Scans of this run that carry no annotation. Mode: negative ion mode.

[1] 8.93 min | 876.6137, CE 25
dominant: 89.024 / 101.024 / 179.056 / 876.610
major: 113.024 / 143.035 / 161.045 / 253.218 / 534.492 / 552.501 / 696.545
minor: 83.013 / 85.029 / 87.008 / 97.029 / 119.034 / 131.035 / 221.067 / 271.229 / 296.260 / 301.904 / 303.235 / 305.250 / 329.251 / 355.266 / 714.556 / 816.554
trace: 115.040 / 125.024 / 158.978 / 279.235 / 280.265 / 301.219 / 307.265 / 772.254 / 799.281

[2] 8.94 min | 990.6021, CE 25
dominant: 112.985
major: 876.603
minor: 222.270 / 632.255 / 700.438 / 898.588

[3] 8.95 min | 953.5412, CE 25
dominant: 885.552
major: 305.250
minor: 75.103 / 76.883 / 241.013 / 281.250 / 417.244 / 579.294 / 636.885 / 940.719

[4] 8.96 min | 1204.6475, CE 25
dominant: 112.985 / 1022.670
minor: 89.024 / 132.852 / 170.096 / 180.972 / 195.851 / 205.834 / 258.940 / 316.312 / 396.399 / 410.754 / 635.801 / 698.550

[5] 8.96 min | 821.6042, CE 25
dominant: 255.234 / 761.584
minor: 327.236 / 328.239
trace: 283.242

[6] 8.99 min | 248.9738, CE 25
dominant: 248.974
minor: 112.985

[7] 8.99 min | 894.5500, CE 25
dominant: 112.985
minor: 217.842 / 292.866 / 859.733
trace: 161.065 / 212.196 / 786.888

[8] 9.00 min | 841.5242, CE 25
dominant: 281.250
major: 773.537
trace: 152.996 / 417.242

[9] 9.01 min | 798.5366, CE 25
dominant: 112.985
major: 281.251
minor: 97.888 / 121.835 / 164.859 / 248.990 / 305.250 / 338.945 / 445.262

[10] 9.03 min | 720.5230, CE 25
dominant: 227.202 / 255.234 / 660.504
major: 720.533
minor: 162.118 / 213.186 / 299.121 / 303.234 / 548.841 / 633.465 / 642.472

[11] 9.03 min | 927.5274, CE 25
dominant: 859.537
major: 241.012 / 255.234 / 305.250
minor: 152.995 / 223.001 / 391.228 / 553.279

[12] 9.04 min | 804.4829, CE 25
dominant: 255.234 / 301.218
major: 267.234 / 281.250 / 329.250 / 736.499
minor: 79.927 / 257.229 / 269.212 / 301.907 / 452.283 / 605.118 / 744.553

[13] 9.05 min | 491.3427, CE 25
dominant: 433.265

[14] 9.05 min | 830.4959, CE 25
dominant: 281.249 / 301.218
major: 112.985 / 762.512
minor: 140.011 / 213.857 / 257.229 / 303.234 / 478.297
trace: 279.233 / 762.365

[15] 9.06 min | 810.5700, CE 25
dominant: 152.995 / 281.250 / 303.233 / 417.243 / 723.500
major: 78.958 / 305.250 / 435.254 / 750.552
minor: 259.243 / 302.223 / 329.251 / 441.245 / 464.317 / 539.120
trace: 78.962 / 309.259 / 350.772 / 801.273

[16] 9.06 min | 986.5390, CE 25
dominant: 112.985
minor: 174.956 / 180.973

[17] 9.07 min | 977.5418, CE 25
dominant: 909.554
major: 241.013
minor: 78.958 / 283.265 / 301.945 / 327.234 / 419.259 / 581.312
trace: 223.901 / 275.923 / 285.975 / 477.742

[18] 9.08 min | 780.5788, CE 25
dominant: 255.233
major: 253.218 / 720.557
minor: 223.220 / 277.219 / 279.234 / 700.049 / 712.485

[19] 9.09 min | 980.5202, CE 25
dominant: 174.956
major: 146.961
minor: 301.899
trace: 118.966

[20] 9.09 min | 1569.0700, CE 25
dominant: 281.251 / 301.218
major: 257.228 / 302.223 / 762.509 / 763.515
minor: 77.441 / 78.597 / 110.365 / 128.732 / 140.013 / 143.345 / 146.662 / 191.444 / 282.254 / 303.232 / 478.296 / 569.073

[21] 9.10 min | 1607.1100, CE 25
dominant: 251.204 / 255.234 / 277.219 / 740.536
major: 109.870 / 113.307 / 129.131 / 147.216 / 301.979 / 327.236 / 377.139 / 613.144 / 741.540 / 880.078

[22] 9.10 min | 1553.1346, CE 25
dominant: 687.548
minor: 168.043 / 327.234 / 790.543

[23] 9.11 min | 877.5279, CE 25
dominant: 174.956 / 281.250 / 282.253
major: 327.234 / 328.238 / 817.562
minor: 146.961 / 168.043 / 283.243 / 284.248
trace: 224.070

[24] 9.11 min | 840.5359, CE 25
dominant: 255.234 / 327.235 / 790.548
major: 283.245 / 671.821
minor: 83.017 / 123.919 / 220.858 / 325.890 / 690.141

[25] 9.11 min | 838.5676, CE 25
dominant: 303.234
major: 315.235 / 778.540
minor: 100.977 / 232.218 / 255.234 / 259.243 / 267.234 / 269.251 / 271.010 / 301.219 / 355.266 / 549.153 / 549.253

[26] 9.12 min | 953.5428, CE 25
dominant: 885.555
major: 305.251
minor: 194.132 / 226.989 / 241.012 / 281.250 / 417.244 / 440.987 / 493.470 / 554.894 / 908.110

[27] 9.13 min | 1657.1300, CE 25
dominant: 255.233 / 327.234 / 790.541 / 791.545
major: 283.244 / 328.237
minor: 83.281 / 193.743 / 200.718 / 246.193 / 256.238 / 480.314 / 744.083 / 805.402 / 870.522 / 885.555 / 886.553 / 956.528 / 965.055 / 1562.750

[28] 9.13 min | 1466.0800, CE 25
dominant: 281.251 / 301.219 / 762.514 / 763.513
major: 257.230 / 282.254 / 302.222 / 688.549
minor: 78.958 / 279.235 / 302.186 / 303.236 / 453.298 / 478.297 / 687.554 / 695.187 / 932.260 / 1191.998 / 1323.907

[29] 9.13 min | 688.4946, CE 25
dominant: 168.043
major: 78.958
minor: 169.046
trace: 122.985

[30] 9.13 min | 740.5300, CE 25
dominant: 277.218
major: 251.203 / 255.234 / 279.234 / 281.249 / 740.526
minor: 168.043 / 224.070 / 253.218 / 280.238 / 305.250 / 480.315 / 688.551
trace: 227.203

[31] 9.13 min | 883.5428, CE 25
dominant: 112.985
major: 599.326
minor: 165.213 / 180.973 / 200.781 / 241.012 / 253.089 / 301.897 / 419.748 / 429.859 / 533.237 / 687.546 / 883.534

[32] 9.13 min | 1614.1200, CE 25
dominant: 910.560 / 911.564
major: 78.958 / 241.014 / 283.267 / 301.219 / 327.234 / 790.533 / 909.549
minor: 78.265 / 80.864 / 119.212 / 409.645

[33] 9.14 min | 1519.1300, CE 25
dominant: 112.985
major: 687.545 / 688.550
trace: 301.948

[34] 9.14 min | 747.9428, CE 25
dominant: 687.548
major: 168.043 / 688.551
minor: 78.958

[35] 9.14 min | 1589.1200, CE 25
dominant: 885.553 / 886.556
major: 241.012 / 281.250 / 305.250
minor: 78.958 / 152.995 / 223.002 / 282.253 / 306.253 / 417.241 / 579.296
trace: 297.040 / 885.354 / 887.568

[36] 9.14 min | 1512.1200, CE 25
dominant: 687.547 / 688.550
minor: 78.958 / 168.043 / 301.219 / 302.221 / 749.542 / 1009.076
trace: 93.436 / 123.130 / 359.143 / 419.041 / 482.265

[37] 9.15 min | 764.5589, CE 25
dominant: 281.249 / 282.253 / 301.218 / 302.221 / 303.228
major: 283.257 / 345.244 / 687.551
minor: 78.958 / 140.011 / 196.039 / 253.217 / 254.222 / 255.232 / 257.228 / 258.231 / 259.238 / 279.235 / 280.237 / 304.237 / 305.242 / 329.249 / 436.284 / 479.300 / 480.305 / 714.822
trace: 122.071 / 131.136 / 470.448

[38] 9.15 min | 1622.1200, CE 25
dominant: 112.985
major: 687.545 / 688.549
minor: 83.041 / 100.706 / 132.182 / 134.086 / 172.942 / 178.625 / 183.164 / 297.625 / 301.804 / 413.536 / 440.919 / 489.124 / 1276.497

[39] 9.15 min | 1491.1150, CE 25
dominant: 687.546
minor: 168.043 / 301.896 / 664.713 / 687.674 / 688.547

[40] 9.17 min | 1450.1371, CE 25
dominant: 687.548
minor: 168.043

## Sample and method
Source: Homo sapiens
Mass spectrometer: ABI Sciex 6600 TripleTOF
Sample: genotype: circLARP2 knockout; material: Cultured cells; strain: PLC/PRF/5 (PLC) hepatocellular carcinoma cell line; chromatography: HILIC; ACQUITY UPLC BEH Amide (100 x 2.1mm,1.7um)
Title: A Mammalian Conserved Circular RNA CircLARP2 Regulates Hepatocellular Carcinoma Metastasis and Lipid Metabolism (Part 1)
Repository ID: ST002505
